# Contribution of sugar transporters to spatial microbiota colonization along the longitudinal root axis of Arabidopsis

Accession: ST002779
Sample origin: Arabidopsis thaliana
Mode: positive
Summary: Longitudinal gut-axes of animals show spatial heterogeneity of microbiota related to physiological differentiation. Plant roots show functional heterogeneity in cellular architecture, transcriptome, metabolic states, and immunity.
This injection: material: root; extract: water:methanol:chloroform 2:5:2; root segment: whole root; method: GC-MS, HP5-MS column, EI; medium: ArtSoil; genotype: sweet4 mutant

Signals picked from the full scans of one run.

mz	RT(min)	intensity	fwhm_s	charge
303.1	13.56	5.4e3	3	-
85.0	13.56	4.8e3	3	-
167.0	13.56	4.7e3	2	-
153.1	13.56	4.6e3	2	-
70.0	13.56	4.5e3	3	-
276.1	13.56	4.1e3	2	-
160.0	13.56	3.6e3	2	-
329.1	13.56	3.1e3	3	-
162.1	13.56	3.1e3	2	-
304.1	13.56	2.6e3	2	-
187.0	13.56	2.4e3	3	-
82.0	13.56	2.4e3	2	-
330.1	13.56	1.9e3	3	-
176.0	13.56	1.9e3	2	-
216.1	13.56	1.6e4	2	-
113.1	13.56	1.1e4	3	-
258.1	13.56	1.0e4	3	-
221.1	13.56	9.4e3	5	1
135.0	13.56	5.3e3	4	-
118.0	13.56	5.1e3	3	-
183.1	13.56	4.6e3	2	-
99.0	13.56	4.1e3	3	-
213.0	13.56	4.0e3	3	-
200.0	13.56	4.0e3	2	-
71.0	13.56	3.1e3	4	-
68.0	13.56	2.1e3	3	-
93.0	13.56	2.0e3	4	-
201.0	13.56	1.9e3	5	-
231.1	13.56	1.1e4	2	-
291.1	13.56	8.2e3	3	-
190.0	13.56	3.6e3	5	-
91.0	13.56	3.6e3	3	-
346.1	13.56	3.3e3	3	-
175.0	13.56	3.0e3	3	-
239.1	13.56	2.8e3	3	-
185.0	13.56	2.7e3	3	-
143.0	13.57	1.1e4	2	-
105.0	13.57	6.1e3	3	-
119.0	13.57	4.6e3	4	-
81.0	13.57	3.0e3	3	-
